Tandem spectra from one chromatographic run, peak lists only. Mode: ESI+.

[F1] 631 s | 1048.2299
   mass/charge      rel. int.
-----------------------------
       81.0325              2
       87.0446              8
      505.3316              2
      545.3760              2
      563.3796              2
      680.4661              2
      737.5056              3
      738.5167              2
      794.5121              2
      795.5391              2
      802.8950              2
      853.5817              2
      912.6201              3
     1023.6968              4
     1024.2095              3
     1024.6957              2
     1025.2211              3
     1043.7804              3
     1044.2119              8
     1044.7313             10
     1045.2448             14
     1045.7439             13
     1046.2554              6
     1046.4688              3
     1046.5322              2
     1046.5822              2
     1046.7057             53
     1048.2283            100

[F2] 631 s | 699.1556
   mass/charge      rel. int.
-----------------------------
       81.0297             33
       87.0452             49
      117.0919            100
      157.1002             29
      157.1198             27
      175.1307             41
      186.1222             47
      215.1527             30
      233.1732             32
      247.8297             35
      273.1860             29
      351.2213             34
      380.2453             33
      409.2689             43
      438.2871             31
      438.7909             26
      447.2889             36
      467.3156             51
      495.3280             29
      505.3272             53
      506.3367             30
      545.3717             25
      554.3627             27
      559.5262             27
      564.3800             30
      621.4219             43
      695.9915             27
      696.4841             36

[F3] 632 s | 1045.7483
   mass/charge      rel. int.
-----------------------------
       87.0442             43
       99.0769             13
      117.0891             21
      145.0847             27
      175.1333             15
      203.1254             14
      371.2440             13
      422.2531             10
      447.3075             20
      466.3633             11
      563.3876             12
      679.4598             22
      706.8166             15
      737.4952             23
      795.5496             11
      802.8856             11
      853.5865             28
      911.6245             21
     1023.7123             26
     1024.2048             29
     1024.7360             12
     1027.7029             18
     1028.7084             11
     1042.2520             19
     1043.2511             11
     1043.7485             13
     1044.2302             53
     1045.7493            100

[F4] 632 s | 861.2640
   mass/charge      rel. int.
-----------------------------
       87.0433              3
      175.1337              6
      233.1755              4
      293.1817              3
      467.8062              4
      495.3172              4
      496.3282              3
      559.5199              3
      583.8835              3
      584.3912              4
      612.4152              3
      641.4509              3
      641.9388              3
      795.5542              4
      802.8888              9
      803.2200             10
      803.5509             20
      803.8955              5
      853.5785              4
      854.5999              4
      857.6750             27
      858.5402              3
      858.5997              4
      858.6766             16
      859.2776             13
      859.6112             22
      859.7244              4
      861.2630            100

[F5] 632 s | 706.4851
   mass/charge      rel. int.
-----------------------------
       81.0309              2
      117.0909              3
      157.1196              2
      175.1324              3
      186.1240              3
      247.8301              2
      267.1791              2
      273.1861              2
      305.8737              3
      306.2055              2
      325.2218              2
      363.9150              3
      365.1367             12
      366.1448              3
      380.2420              2
      389.2475              2
      438.2887              2
      467.3116              2
      496.3311              3
      621.4184              2
      679.4642              2
      699.1528              2
      699.4996              2
      703.8276              2
      704.1561              4
      704.4914              9
      704.8373              7
      706.4858            100

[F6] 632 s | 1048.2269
   mass/charge      rel. int.
-----------------------------
       83.0850              1
       87.0446              4
      117.0888              4
      175.1332              3
      313.1976              2
      447.2983              2
      505.3306              1
      564.3732              2
      679.4612              3
      737.5018              2
      795.5414              2
      796.5513              2
      853.6015              2
      911.6274              3
     1023.7098              3
     1024.2003              3
     1024.6979              4
     1027.7294              1
     1044.2463              4
     1044.7277              5
     1045.2491              8
     1045.5808              1
     1045.7451             12
     1046.0153              1
     1046.2559              9
     1046.5493              3
     1046.7074             36
     1048.2323            100

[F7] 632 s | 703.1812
   mass/charge      rel. int.
-----------------------------
       81.0318             39
       87.0446             40
       99.0788             54
      101.0969             31
      117.0915             29
      175.1327             45
      186.1237             28
      233.1704             27
      247.8296             26
      267.1777             40
      286.8563             29
      325.2204             39
      331.2043             26
      344.8999             27
      365.1334            100
      389.2584             38
      409.2704             33
      438.2967             26
      447.2899             34
      505.3360             44
      525.3514             41
      554.3698             40
      563.3790             26
      621.4180             53
      679.4549             53
      699.4917             42
      699.9806             27
      700.4771             32

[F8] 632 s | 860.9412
   mass/charge      rel. int.
-----------------------------
       87.0426              4
      117.0914              8
      157.1216              9
      175.1358              6
      438.2881              4
      438.7986              5
      467.3120              5
      467.8091              5
      496.3374              4
      554.8687              5
      583.8953              5
      612.4145              5
      737.5004              6
      789.5794              7
      795.5444              8
      796.5463              4
      802.8837             28
      803.1274              4
      803.2181             33
      803.5537             20
      803.8865              6
      804.2230              5
      857.6652             34
      858.2902              6
      858.6704             22
      858.9194              8
      859.2735             12
      860.9295            100

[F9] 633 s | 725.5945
   mass/charge      rel. int.
-----------------------------
       87.0432              5
       99.0846              5
      157.1281              7
      377.2157              4
      495.2585              7
      560.5151              5
      563.3750              5
      602.3223              5
      667.4821              5
      685.4362            100
      686.4367             33
      687.4292             11
      703.4455              5
      706.1519             32
      706.4886             30
      706.8171              5
      707.4758              7
      721.6052              4
      722.2314              5
      722.4922              7
      722.5320              7
      723.1777              4
      723.5923              9
      724.0044             10
      725.5880             72

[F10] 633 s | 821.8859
   mass/charge      rel. int.
-----------------------------
       87.0440             12
      203.0365              8
      346.1673              7
      365.1434              8
      642.0120              7
      651.6854              6
      687.4453              7
      706.4655              8
      706.8324              8
      759.1870              7
      769.8856              7
      802.2887              7
      802.8901             51
      803.2145             48
      803.5485             33
      803.7835              7
      803.8836             12
      803.9321             11
      804.6107              8
      813.6713              7
      818.5770              7
      818.9037              9
      819.4989              8
      819.8291             10
      819.9003             28
      820.1180              8
      820.2375             51
      821.8813            100

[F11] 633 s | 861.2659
   mass/charge      rel. int.
-----------------------------
       87.0429              5
      157.1208              5
      345.2359              3
      389.2611              5
      409.2802              4
      466.2989              4
      505.3379              4
      554.3849              4
      554.8706              5
      583.3967              3
      612.4123              4
      612.9084              6
      728.4923              3
      737.5035              5
      795.5471              4
      802.8871             16
      803.2278             18
      803.5609             20
      803.8854             11
      825.8920              4
      854.5932              3
      857.6636             26
      857.9509              4
      858.6021              7
      858.6719             15
      859.2876              9
      859.6119             18
      861.2604            100

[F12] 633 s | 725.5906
   mass/charge      rel. int.
-----------------------------
      101.0753              9
      117.0913              5
      175.1259              6
      257.1621              5
      283.1223              6
      283.2620              9
      363.9087              6
      365.0638              5
      383.1407              5
      679.4406              8
      685.3383              6
      685.4363             77
      686.4373             60
      687.4313             12
      704.9856              7
      705.4565              7
      706.1477             47
      706.3732              6
      706.4847             48
      706.8254             25
      707.4747              5
      721.9974              6
      722.5822              6
      723.1592             11
      723.5601              6
      723.8161              6
      723.9982             15
      725.5887            100

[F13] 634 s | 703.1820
   mass/charge      rel. int.
-----------------------------
       87.0439             58
       99.0795             51
      117.0903             60
      157.1210             39
      175.1310             46
      186.1223             57
      233.1760             32
      244.1663             54
      247.8287             39
      273.1854             57
      286.8569             35
      305.8680             48
      325.2205             60
      331.2197             37
      365.1376            100
      409.2694             46
      409.7682             42
      438.2860             64
      438.7885             35
      447.2900             63
      448.2920             31
      467.3115             47
      496.3263             34
      505.3348             46
      563.3783             50
      679.4584             81
      699.1583             33
      699.4745             35

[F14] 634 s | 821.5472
   mass/charge      rel. int.
-----------------------------
       87.0417             16
      101.0700             10
      101.0961              9
      164.9233             12
      226.9544              8
      229.1378              9
      418.1143              7
      466.3271              7
      496.3356              7
      684.4641              8
      706.1494             20
      707.1537              9
      801.5537              8
      802.8895             37
      803.2213             65
      803.5590             25
      803.8813             11
      804.2357              8
      804.5518              7
      817.0494              9
      817.9498              8
      818.5596             14
      818.6041             11
      818.9070             11
      819.0240              8
      819.5909             10
      819.8857             36
      821.5463            100

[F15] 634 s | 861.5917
   mass/charge      rel. int.
-----------------------------
      157.1232              4
      186.1273              3
      337.1050              5
      389.2526              4
      467.3005              5
      496.3338              3
      525.8600              3
      554.8710              4
      583.3824              8
      612.9242              4
      621.4138              4
      679.4763              5
      699.9955              4
      802.8895             13
      803.2269             17
      803.5651             18
      803.8906             12
      815.9567              3
      853.5778              6
      857.6758             13
      858.0634              6
      858.2878              5
      858.6809             13
      859.2698             21
      859.6133             25
      859.6794              5
      859.9521             15
      861.5957            100

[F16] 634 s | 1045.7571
   mass/charge      rel. int.
-----------------------------
       87.0444             38
      117.0805             10
      175.1359             16
      233.1754             11
      273.1833             15
      291.1687             11
      331.2199             15
      353.2301             12
      447.2857             20
      563.3766             11
      621.4418             13
      622.4183             10
      679.4512             15
      737.4991             20
      795.5568             18
      853.5748             38
      854.5927             17
      860.9204             12
      911.6387             12
      912.6268             11
      996.1586             11
     1001.2265             10
     1023.6942             10
     1024.1996             18
     1027.6841             12
     1042.7670             18
     1044.2185             32
     1045.7460            100

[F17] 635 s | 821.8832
   mass/charge      rel. int.
-----------------------------
       87.0442             14
      117.0928              7
      214.1414              5
      336.9362              4
      638.7542              4
      685.4363              9
      706.1638              9
      749.5645              4
      762.0594              5
      763.5087              5
      764.3299              4
      774.4092              4
      788.0125              4
      795.5513              5
      802.8888             32
      803.2236             41
      803.5632             23
      803.8981             13
      804.2074              5
      806.2154              4
      817.5958              5
      818.5762             12
      819.5886              7
      819.6633              4
      819.9041             32
      820.2438             32
      821.8906            100

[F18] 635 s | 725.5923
   mass/charge      rel. int.
-----------------------------
       81.0293              8
       87.0419             16
      101.0673              8
      226.9505              7
      306.2061              8
      312.3055              7
      337.1067              8
      409.2642             10
      447.3039              9
      625.9247              8
      655.9116              7
      669.8727              7
      685.4389            100
      686.4437             45
      688.4404              8
      706.1489             36
      706.4875             99
      706.5536              7
      706.8301             35
      721.7590              8
      722.5123             12
      723.1611             18
      723.3428              7
      723.5208             10
      723.5692             11
      723.6122             10
      723.9865             17
      725.5891             86

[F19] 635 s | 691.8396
   mass/charge      rel. int.
-----------------------------
       87.0424             46
      101.0703             23
      117.0877             62
      166.1246             21
      171.0528             12
      175.1341             40
      186.1253             23
      215.1501             18
      217.0846             21
      233.1762             33
      235.1582             15
      272.1853             14
      287.1862             18
      291.2172             25
      358.9649             12
      456.8244             12
      523.3720             15
      559.5242             23
      612.9200             16
      616.4739             15
      621.4215             12
      643.4427             15
      674.8380             16
      679.4617             30
      688.4529             15
      689.3148             12
      689.4482            100
      689.5441             40

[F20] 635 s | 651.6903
   mass/charge      rel. int.
-----------------------------
      337.0001              2
      337.1037            100
      338.1069             17
      339.1102              2
      648.1100              3
      648.4383              3
      648.7672              3
      651.6848              6

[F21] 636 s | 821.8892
   mass/charge      rel. int.
-----------------------------
       81.0323              4
       87.0426              7
       99.0791              4
      101.0724              4
      117.0925              4
      203.1235              4
      215.1671              3
      273.1872              3
      315.1955              5
      337.0985              4
      422.2579              3
      568.3680              3
      802.8828             21
      803.2254             31
      803.5602             26
      803.8869              8
      804.2313              6
      818.0641              6
      818.2465              7
      818.5825             13
      818.9122              4
      819.0809              4
      819.2562              4
      819.6008              5
      819.8965             23
      820.1060              4
      820.2357             33
      821.8876            100

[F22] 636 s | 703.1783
   mass/charge      rel. int.
-----------------------------
       81.0316             67
      117.0910             73
      175.1316             69
      186.1244             50
      215.1435             42
      247.8286             42
      267.1764             85
      302.2015             39
      305.8720             51
      325.2191             50
      365.1375             98
      389.2495             98
      409.7718             34
      429.2774             38
      447.2899             64
      448.2901             34
      467.3091             90
      467.8069             46
      496.3238             77
      505.3300             47
      563.3714            100
      621.4177             89
      622.4216             39
      679.4569             91
      680.4631             44
      698.8280             44
      699.4717             65
      699.9808             50

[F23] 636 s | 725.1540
   mass/charge      rel. int.
-----------------------------
      200.1271              7
      284.2648             10
      337.1017              9
      360.7478              8
      365.1362             10
      525.8616              7
      685.4357            100
      686.4416             39
      687.4443              8
      705.7974             10
      706.1498             40
      706.4804             47
      706.5414              7
      706.8177             32
      707.1407             11
      707.8250              8
      721.4937             13
      721.5813              7
      721.9843              8
      722.5027             12
      722.8594              8
      723.4981             27
      723.5801              7
      725.1576             49

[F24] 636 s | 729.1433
   mass/charge      rel. int.
-----------------------------
       87.0424              8
      117.0925              8
      132.9886              7
      186.1246              8
      337.1022              7
      685.3773              8
      685.4328            100
      686.4357             59
      687.4360             19
      706.1550             57
      706.3773              7
      706.4913             76
      706.8229             62
      707.1559             29
      707.8224              9
      725.1318             13
      725.1611             12
      725.4865             48
      725.5891             97
      725.8240             36
      726.1709             30
      726.5133             30
      726.5925             89
      726.8432              9
      726.9868              7
      727.4121              9
      727.4713             63
      727.5908             17

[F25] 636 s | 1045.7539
   mass/charge      rel. int.
-----------------------------
       87.0404             21
       99.0816             13
      175.1391             25
      215.1612              9
      389.2370             10
      447.3016             13
      563.3729             16
      621.4174             26
      622.4185             10
      677.4392             16
      679.4784             10
      737.4870             28
      795.5339             14
      852.5398              9
      853.5778             11
      854.5996             10
      911.6284             18
      912.6228             11
      969.6706             22
     1023.6960             10
     1024.1486              9
     1027.7030             11
     1041.7268             12
     1042.7432             20
     1043.2677             20
     1043.7834             16
     1044.2159             16
     1045.7535            100

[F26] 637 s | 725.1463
   mass/charge      rel. int.
-----------------------------
       87.0442             26
       99.0788              7
      145.0872              6
      157.1192              5
      258.1660              5
      283.2624              5
      296.1921              4
      336.9859              5
      424.0402              4
      495.2678              6
      612.9095              4
      685.4306            100
      686.4397             28
      687.4570              7
      706.1488             46
      706.4895             33
      706.8239             27
      707.1352              5
      708.1833              4
      717.3989              4
      721.4789              5
      721.5130              4
      721.5927              4
      722.4517              7
      722.5137              7
      723.4797              7
      723.5983              7
      725.1514             40

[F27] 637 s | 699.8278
   mass/charge      rel. int.
-----------------------------
       87.0433             64
       99.0798             79
      101.0949             61
      117.0917             86
      186.1241             49
      233.1765             39
      244.1673             53
      267.1787            100
      305.8659             39
      351.2284             39
      380.2430             62
      389.2523             74
      409.2664             50
      438.2870             88
      438.7921             68
      447.2935             78
      466.2966             54
      467.3152             56
      467.8117             59
      496.3243             51
      505.3374             86
      525.3498             75
      554.3679             46
      554.8704             38
      563.3797             54
      621.4186             45
      679.4633             61
      680.4580             45

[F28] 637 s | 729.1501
   mass/charge      rel. int.
-----------------------------
       87.0432              9
      101.0711              5
      337.1066              6
      355.2379              5
      360.9680              5
      684.9918              6
      685.4354            100
      686.4378             30
      687.4341              6
      705.8052              6
      706.1512             32
      706.4263             11
      706.4899             42
      706.8156             51
      707.1456              9
      707.4810              7
      707.8242              9
      725.1493             19
      725.4883             53
      725.5888             85
      725.8194             37
      726.1625             13
      726.4547              6
      726.5131              6
      726.5930             53
      726.7689              5
      727.4755             46
      727.5980             19

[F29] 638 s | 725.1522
   mass/charge      rel. int.
-----------------------------
       81.0300              9
       87.0429             30
      175.1311             11
      263.8255              8
      287.1843              8
      583.4028              7
      685.3651              8
      685.4365             92
      686.4408             33
      687.4510             11
      705.4688              8
      706.1537             48
      706.4880             57
      706.8220             21
      707.1501             20
      707.4387              9
      719.5001             12
      721.4993             14
      721.8307              8
      722.8325              8
      723.0004              8
      723.1665             28
      723.4963             24
      723.5949              8
      725.1560            100

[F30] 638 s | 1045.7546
   mass/charge      rel. int.
-----------------------------
       87.0430             17
      175.1318              8
      186.1241             11
      233.1712             10
      331.2097              8
      337.0972              8
      389.2494             21
      447.2878             11
      448.2922             10
      503.3199             10
      505.3461             11
      506.3390             10
      563.3777             17
      621.4178             27
      622.4154             16
      679.4619             32
      737.5024             35
      738.5099             11
      795.5392             17
      853.5789             19
      854.5821              9
      911.6249             16
      960.1509             15
      969.6771             12
     1043.2344             11
     1044.2091             27
     1045.7562            100

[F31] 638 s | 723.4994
   mass/charge      rel. int.
-----------------------------
       87.0443             24
      117.0901             13
      200.0963              8
      283.2650             13
      329.1901              8
      380.2652              7
      685.4346            100
      686.4644             10
      687.4467              8
      706.4835             16
      706.8088              9
      719.9855              8
      720.4826             15
      721.1458             11
      721.4438             11
      721.5125             10
      721.6514             11
      721.8493             11
      723.4916             15

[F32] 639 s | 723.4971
   mass/charge      rel. int.
-----------------------------
       87.0424             39
      101.0964             14
      117.0922             12
      200.1240             12
      203.1275             19
      229.1430             19
      283.2681             29
      284.2628             16
      295.8657             16
      337.1023             20
      365.1197             14
      670.7662             11
      685.4390            100
      686.4367             45
      706.4855             33
      720.4628             13
      720.5020             19
      720.6318             23
      720.8163             14
      721.5098             44
      721.5938             13
      723.4904             46

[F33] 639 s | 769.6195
   mass/charge      rel. int.
-----------------------------
       87.0436              5
       99.0796              3
      100.0859              4
      251.0571              3
      284.2701              7
      297.6883              3
      302.2501              4
      305.8803              3
      317.6805              3
      337.1066              4
      374.0298              3
      443.3459              3
      454.3032              4
      554.3535              4
      584.3825              4
      645.5476              8
      703.5269              5
      733.9968              3
      765.6207              3
      766.4208              3
      766.5608              6
      767.5189              4
      767.6180              6
      767.6884              3
      767.7817              7
      767.9482              3
      768.0165              4
      769.6220            100

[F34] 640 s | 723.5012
   mass/charge      rel. int.
-----------------------------
       87.0446             44
       99.0807             15
      145.0830             12
      186.1162             13
      200.1243             16
      257.1606             11
      258.1674             13
      284.2704             16
      295.8633             12
      296.1890             12
      322.1968             11
      337.1066             15
      685.4373             92
      686.4437             39
      706.1602             19
      706.4899             21
      719.6076             16
      720.6426             14
      721.5056             48
      721.6351             14
      721.9907             12
      723.5027            100

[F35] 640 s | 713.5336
   mass/charge      rel. int.
-----------------------------
       81.0323              5
       90.9769              5
      172.1103              6
      199.1326              5
      264.1877              6
      290.1147              6
      305.8713              5
      343.2426              7
      368.1492              5
      526.9818              7
      563.3657              8
      645.5435            100
      646.5514             38
      647.5574             11
      648.5400              5
      661.5361              6
      697.9660              5
      709.4866              5
      709.7498              7
      710.1724              6
      710.4412              6
      710.4894             10
      710.5746              5
      710.9864              6
      711.3187              7
      711.4868             18
      711.5953              7
      711.7982              9

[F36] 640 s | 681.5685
   mass/charge      rel. int.
-----------------------------
      337.1047             65
      338.1061              7
      365.0914              9
      365.1370            100
      366.1407             33
      367.1416              6
      439.2147              2
      496.2625              2
      585.4172              2
      607.4000              3
      677.4041              2
      678.4137              9
      679.4180              6
      679.4594              6
      681.5657             27

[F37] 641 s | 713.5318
   mass/charge      rel. int.
-----------------------------
       90.9756              8
      124.0861              5
      158.1263              5
      165.0554              5
      226.9511              4
      235.1531              4
      313.2034              4
      337.1041              4
      380.7468              4
      409.7658              5
      444.7683              4
      467.3406              5
      534.3395              7
      591.4103              5
      613.4208              5
      645.5437            100
      646.5480             55
      647.5471             13
      648.5613              8
      709.8851              4
      710.4039              6
      710.7948              5
      710.9641              5
      711.2074              7
      711.4093              5
      711.4503             11
      711.4901             13
      711.5806              5

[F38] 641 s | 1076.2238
   mass/charge      rel. int.
-----------------------------
       87.0436              5
      133.0880              2
      164.9196              2
      291.2271              2
      319.2301              3
      342.1940              2
      456.3560              2
      499.0961              2
      592.3734              3
      705.4444              4
      794.1053              2
      818.5930              2
      821.5658              3
      882.6075              2
      940.6012              3
      944.6224              2
     1017.3929              3
     1048.2209              4
     1048.2859              3
     1048.7345              3
     1052.7367              4
     1053.1995              3
     1053.7214              5
     1073.2509             15
     1073.7386             13
     1074.1786              2
     1074.2483              8
     1076.2292            100

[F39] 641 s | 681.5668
   mass/charge      rel. int.
-----------------------------
      226.9474              3
      337.1064             45
      338.1077             11
      339.1018              2
      365.0553              3
      365.0835              4
      365.1380            100
      366.1390             24
      367.1390              3
      495.2693              2
      551.3272              2
      663.4543              2
      678.4057              8
      678.5811              2
      679.4580              5
      681.5643             27

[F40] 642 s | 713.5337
   mass/charge      rel. int.
-----------------------------
       81.0314             10
       87.0407              4
       90.9769              9
      164.9229              4
      203.1268              5
      246.1903              4
      292.2352              4
      364.2546              4
      374.7604              4
      387.2455              4
      415.0595              4
      467.8407              4
      470.3282              3
      524.8647              4
      645.4419              3
      645.5412            100
      646.4132              4
      646.4587              4
      646.5480             53
      647.5483             10
      709.8792              4
      710.2335              5
      710.4817              4
      711.2315              4
      711.4685              6
      711.5953              6
      711.7926              6
      711.8209              6

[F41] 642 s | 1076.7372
   mass/charge      rel. int.
-----------------------------
       87.0433             11
      203.1394              3
      377.2584              4
      487.3509              3
      562.3724              3
      747.8230              3
      803.2646              3
      836.1082              3
      980.9789              3
     1002.6658              3
     1029.7264              4
     1030.6758              3
     1048.2188              6
     1048.7262              5
     1052.7241              9
     1053.2283              8
     1053.7103              7
     1067.8293              3
     1072.2328              4
     1073.2415             14
     1073.7419             29
     1074.2513             18
     1074.4235              4
     1074.6230              4
     1074.7682             15
     1074.8387              7
     1075.0618              3
     1076.7327            100

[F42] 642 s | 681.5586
   mass/charge      rel. int.
-----------------------------
       87.0446              3
      337.1046             50
      338.1124             12
      365.1371            100
      366.0759              2
      366.1383             32
      367.1414              4
      632.3849              3
      633.4059              3
      663.4510              3
      664.4602              2
      677.4173              2
      678.4139             10
      679.4264              3
      681.5615             29

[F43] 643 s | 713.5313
   mass/charge      rel. int.
-----------------------------
       90.9772             22
       99.0786              7
      101.0965             10
      115.0714              9
      157.1234              6
      233.1730             16
      264.1740              7
      267.1777              6
      271.1257              6
      287.8336              6
      317.2007              7
      325.2237              6
      337.1055             11
      367.1405              6
      368.1561              7
      408.2627              6
      621.5012              6
      645.4897             15
      645.5416            100
      646.5500             76
      647.5606             13
      661.8059              6
      710.2222              8
      710.4789             12
      710.7189              9
      710.8397              6
      711.2582              6
      711.4741             16

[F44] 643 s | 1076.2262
   mass/charge      rel. int.
-----------------------------
       87.0430              9
      175.1343              2
      233.1810              3
      255.1523              3
      417.2359              3
      441.2130              4
      531.2759              2
      677.4612              5
      683.9591              2
      823.5469              2
      913.6065              3
      945.1702              3
     1017.3559              2
     1039.3485              2
     1047.7186              5
     1048.2412              5
     1052.7223              3
     1053.2217              5
     1053.7556              3
     1055.7341              3
     1071.7891              2
     1072.7471              4
     1073.2441             15
     1073.4910              2
     1073.7428             24
     1074.1812              5
     1074.2577             16
     1076.2280            100

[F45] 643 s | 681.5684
   mass/charge      rel. int.
-----------------------------
      337.1037             43
      338.1118             10
      339.1121              2
      365.0559              3
      365.1379            100
      366.1383             23
      367.1480              4
      495.2592              2
      632.4100              5
      678.4169             10
      679.4121              3
      679.5519              2
      681.5645             36

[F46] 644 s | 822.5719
   mass/charge      rel. int.
-----------------------------
      117.0925              5
      157.1098              5
      466.3004              5
      505.3370              6
      554.8785              5
      649.4185              4
      725.4774              8
      756.5406              4
      758.0157              5
      798.1942              6
      802.7491              5
      802.8906             10
      803.1257              5
      803.2311             19
      803.5577             13
      803.8961             12
      806.6721              4
      818.5514              6
      818.7078              4
      819.9072             18
      820.2376             23
      820.5797             29
      820.7072              6
      820.9099             17
      821.0629             12
      822.5705            100

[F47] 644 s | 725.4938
   mass/charge      rel. int.
-----------------------------
       87.0442             11
       99.0810              2
      101.0976              4
      117.0917              6
      175.1347              3
      186.1268              3
      233.1736              2
      296.1920              2
      325.2146              3
      331.2339              2
      409.7756              2
      467.8058              2
      685.4376             17
      686.4423             10
      687.4330              2
      706.1580              3
      706.4913              3
      706.8177              2
      722.1943              3
      722.5142              2
      723.1660              9
      723.4938             15
      723.8387             17
      723.9859              3
      725.4938            100

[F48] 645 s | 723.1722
   mass/charge      rel. int.
-----------------------------
       87.0440             76
      175.1326             24
      203.1243             24
      244.1645             28
      247.8195             16
      283.2631             27
      287.1888             15
      302.2111             15
      351.2286             16
      363.9164             16
      409.2723             19
      563.3754             19
      685.4430            100
      710.1507             16
      721.5074             25

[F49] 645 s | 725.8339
   mass/charge      rel. int.
-----------------------------
       87.0445             10
       99.0802              3
      117.0902              5
      175.1337              2
      186.1241              3
      200.1233              6
      203.1269              3
      229.1418              2
      233.1781              4
      244.1699              4
      286.8615              3
      325.2177              3
      438.7966              2
      447.2980              2
      510.3228              3
      563.3846              3
      685.4344             18
      686.4371              9
      706.1590              3
      706.4819              4
      722.1658              2
      722.5179              2
      723.1639             17
      723.4954             13
      723.8445             18
      724.1721             13
      724.2515              4
      725.8327            100

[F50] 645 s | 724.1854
   mass/charge      rel. int.
-----------------------------
       87.0437             54
      117.0893             30
      186.1246             19
      229.1382             22
      273.1865             25
      283.2723             20
      325.2188             22
      331.2295             25
      337.1102             19
      467.3166             17
      496.3331             16
      621.4172             20
      685.4406            100
      686.4426             24
      706.1455             20
      706.4814             18
      718.1827             18
      720.2125             17
      721.5031             40
      722.4998             25
      724.1755             59

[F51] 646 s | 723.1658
   mass/charge      rel. int.
-----------------------------
       87.0421             84
       88.0483             45
       99.0827             42
      117.0893             40
      175.1309             36
      186.1251             84
      200.1218             39
      247.8331             36
      255.1624             34
      258.1673             35
      267.1871             36
      283.2608             48
      325.2181             36
      337.1143             35
      344.8981             45
      363.9152             46
      447.3117             39
      685.4366            100
      686.4495             56
      718.4922             36
      720.6229             36
      721.5105             88
      723.1664             96

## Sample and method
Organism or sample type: Homo sapiens
MS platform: maXis
Study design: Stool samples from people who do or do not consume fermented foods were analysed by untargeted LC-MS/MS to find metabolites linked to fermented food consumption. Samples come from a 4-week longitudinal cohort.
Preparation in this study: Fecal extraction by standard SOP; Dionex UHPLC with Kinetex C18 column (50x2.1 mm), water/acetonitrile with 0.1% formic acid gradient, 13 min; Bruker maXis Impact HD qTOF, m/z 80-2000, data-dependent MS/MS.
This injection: material: feces
Data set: Danone fermentation study
Tags: fecal, fermentation, fermented foods
Accession: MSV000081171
